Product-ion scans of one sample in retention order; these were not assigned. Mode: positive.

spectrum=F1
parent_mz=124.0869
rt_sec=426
Mass & Abund \\
124.087 & 100 \\
124.055 & 8 \\

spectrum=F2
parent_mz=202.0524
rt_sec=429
Mass & Abund \\
202.047 & 100 \\
201.083 & 19 \\
202.010 & 19 \\
201.035 & 4 \\

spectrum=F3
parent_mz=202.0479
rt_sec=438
Mass & Abund \\
202.052 & 100 \\
201.078 & 28 \\

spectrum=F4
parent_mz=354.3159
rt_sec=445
Mass & Abund \\
331.301 & 100 \\
354.318 & 52 \\
332.315 & 31 \\
331.273 & 27 \\
149.086 & 26 \\
137.142 & 24 \\
333.306 & 22 \\
349.306 & 21 \\
327.920 & 20 \\
222.056 & 19 \\
350.314 & 19 \\
285.060 & 17 \\
313.268 & 16 \\
317.060 & 15 \\
352.342 & 12 \\
284.921 & 10 \\
350.026 & 8 \\
333.815 & 5 \\

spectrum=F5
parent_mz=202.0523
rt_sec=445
Mass & Abund \\
202.047 & 100 \\
200.988 & 15 \\

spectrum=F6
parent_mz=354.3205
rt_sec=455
Mass & Abund \\
354.323 & 100 \\
331.299 & 87 \\
99.059 & 60 \\
313.268 & 52 \\
243.142 & 46 \\
332.146 & 46 \\
331.237 & 45 \\
332.313 & 45 \\
145.109 & 40 \\
252.963 & 40 \\
228.983 & 38 \\
313.291 & 38 \\
233.060 & 36 \\
231.149 & 29 \\
148.919 & 23 \\
333.271 & 22 \\

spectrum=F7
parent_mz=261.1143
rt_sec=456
Mass & Abund \\
261.111 & 100 \\
169.072 & 9 \\
111.891 & 4 \\

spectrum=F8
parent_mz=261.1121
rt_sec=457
Mass & Abund \\
238.170 & 100 \\
139.995 & 32 \\
197.855 & 32 \\

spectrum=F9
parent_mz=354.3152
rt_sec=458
Mass & Abund \\
331.301 & 100 \\
332.289 & 31 \\
95.016 & 26 \\
332.056 & 25 \\
317.197 & 23 \\
121.064 & 23 \\
333.262 & 22 \\
118.075 & 19 \\
313.261 & 19 \\
329.295 & 17 \\
233.071 & 16 \\
131.052 & 15 \\
349.305 & 14 \\
352.127 & 10 \\
254.184 & 8 \\

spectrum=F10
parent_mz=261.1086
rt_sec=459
Mass & Abund \\
95.085 & 100 \\
166.073 & 79 \\
156.844 & 33 \\

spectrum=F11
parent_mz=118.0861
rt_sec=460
Mass & Abund \\
118.085 & 100 \\
118.056 & 13 \\
118.216 & 6 \\

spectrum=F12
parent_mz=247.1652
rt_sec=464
Mass & Abund \\
124.086 & 100 \\
125.084 & 18 \\
153.099 & 17 \\
121.108 & 12 \\
165.096 & 12 \\

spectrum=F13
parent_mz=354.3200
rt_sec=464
Mass & Abund \\
354.321 & 100 \\
331.305 & 66 \\
131.094 & 26 \\
332.308 & 20 \\
349.316 & 16 \\
314.306 & 15 \\
95.078 & 14 \\
313.266 & 12 \\
349.278 & 11 \\
313.295 & 10 \\
230.144 & 10 \\
125.055 & 8 \\
95.034 & 7 \\
314.027 & 7 \\
145.861 & 5 \\
316.013 & 5 \\
259.255 & 4 \\
289.148 & 4 \\

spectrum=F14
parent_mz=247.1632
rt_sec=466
Mass & Abund \\
124.088 & 100 \\
125.088 & 32 \\
124.056 & 26 \\
191.089 & 25 \\
165.112 & 25 \\
190.120 & 19 \\
189.017 & 14 \\

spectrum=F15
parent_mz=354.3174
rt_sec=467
Mass & Abund \\
331.304 & 100 \\
333.308 & 25 \\
349.305 & 19 \\
331.244 & 18 \\
332.305 & 18 \\
117.078 & 15 \\
349.277 & 15 \\
94.004 & 14 \\
313.288 & 14 \\
93.031 & 12 \\
113.140 & 12 \\
349.329 & 12 \\
135.076 & 12 \\
113.045 & 11 \\
225.206 & 11 \\
230.141 & 11 \\
245.220 & 10 \\
158.974 & 9 \\
315.298 & 6 \\
332.262 & 6 \\
343.015 & 6 \\
231.142 & 5 \\
331.982 & 5 \\
229.909 & 4 \\

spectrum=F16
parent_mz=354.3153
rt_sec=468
Mass & Abund \\
354.316 & 100 \\
331.305 & 71 \\
148.086 & 21 \\
95.019 & 17 \\
334.986 & 16 \\
313.286 & 16 \\
231.179 & 14 \\
175.090 & 14 \\
332.310 & 14 \\
333.296 & 14 \\
125.129 & 13 \\
163.121 & 13 \\
111.114 & 13 \\
117.078 & 13 \\
155.131 & 12 \\
313.259 & 11 \\
230.122 & 11 \\
237.093 & 11 \\
76.919 & 10 \\
316.180 & 10 \\
349.329 & 10 \\
234.090 & 9 \\
222.048 & 9 \\
217.917 & 9 \\
332.237 & 8 \\
350.325 & 7 \\
247.211 & 7 \\
306.235 & 6 \\

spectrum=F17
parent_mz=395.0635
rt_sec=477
Mass & Abund \\
337.110 & 100 \\
328.836 & 19 \\
278.059 & 17 \\
336.996 & 16 \\
339.100 & 16 \\
80.947 & 16 \\
338.122 & 14 \\
101.078 & 13 \\
341.215 & 11 \\
336.091 & 10 \\
359.130 & 10 \\
375.117 & 9 \\
261.115 & 9 \\
379.217 & 8 \\
355.160 & 6 \\

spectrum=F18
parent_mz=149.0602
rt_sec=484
Mass & Abund \\
149.058 & 100 \\
105.030 & 15 \\

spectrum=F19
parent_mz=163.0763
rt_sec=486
Mass & Abund \\
163.078 & 100 \\
105.030 & 43 \\
129.871 & 6 \\

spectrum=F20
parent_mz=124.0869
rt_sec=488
Mass & Abund \\
124.086 & 100 \\
105.957 & 2 \\

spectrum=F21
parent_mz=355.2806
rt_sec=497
Mass & Abund \\
355.279 & 100 \\
331.305 & 24 \\
89.111 & 20 \\
332.273 & 19 \\
230.973 & 18 \\
95.017 & 18 \\
349.310 & 16 \\
90.972 & 14 \\
337.254 & 13 \\
353.070 & 13 \\
314.282 & 11 \\
260.035 & 6 \\
278.179 & 6 \\
216.764 & 5 \\
351.014 & 5 \\
250.028 & 4 \\

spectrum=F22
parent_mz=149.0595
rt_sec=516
Mass & Abund \\
149.061 & 100 \\
105.015 & 22 \\

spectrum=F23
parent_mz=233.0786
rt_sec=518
Mass & Abund \\
233.080 & 100 \\
149.081 & 4 \\
173.135 & 3 \\
191.901 & 3 \\

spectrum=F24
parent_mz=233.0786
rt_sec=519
Mass & Abund \\
233.076 & 100 \\
232.152 & 5 \\
232.901 & 1 \\

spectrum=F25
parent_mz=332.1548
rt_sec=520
Mass & Abund \\
149.055 & 100 \\
249.136 & 29 \\
315.102 & 23 \\
132.993 & 23 \\
151.105 & 22 \\
150.056 & 21 \\
162.896 & 17 \\
315.212 & 17 \\
150.120 & 5 \\

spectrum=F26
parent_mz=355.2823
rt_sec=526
Mass & Abund \\
355.285 & 100 \\
222.049 & 13 \\
191.071 & 10 \\
353.265 & 8 \\
353.180 & 7 \\
282.203 & 6 \\
310.849 & 6 \\

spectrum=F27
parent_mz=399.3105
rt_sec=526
Mass & Abund \\
399.308 & 100 \\
337.103 & 19 \\
338.094 & 18 \\
397.290 & 14 \\
352.810 & 14 \\
397.252 & 12 \\
359.032 & 11 \\
397.336 & 11 \\
337.014 & 9 \\
206.054 & 5 \\

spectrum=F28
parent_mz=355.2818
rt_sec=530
Mass & Abund \\
355.287 & 100 \\
353.331 & 11 \\
280.236 & 10 \\
286.976 & 9 \\
353.197 & 7 \\
353.268 & 7 \\
269.123 & 6 \\
234.142 & 6 \\
263.231 & 6 \\
234.068 & 5 \\
222.063 & 4 \\

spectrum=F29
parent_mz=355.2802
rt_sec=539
Mass & Abund \\
355.280 & 100 \\
353.212 & 12 \\
223.092 & 11 \\
279.215 & 11 \\
215.056 & 8 \\
160.914 & 4 \\
243.993 & 4 \\

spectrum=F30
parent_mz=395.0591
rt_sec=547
Mass & Abund \\
337.108 & 100 \\
338.086 & 18 \\
333.308 & 17 \\
337.058 & 13 \\
252.974 & 9 \\
226.955 & 8 \\
340.404 & 8 \\
338.895 & 7 \\
393.253 & 7 \\
350.119 & 5 \\
361.010 & 4 \\

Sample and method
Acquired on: maXis
This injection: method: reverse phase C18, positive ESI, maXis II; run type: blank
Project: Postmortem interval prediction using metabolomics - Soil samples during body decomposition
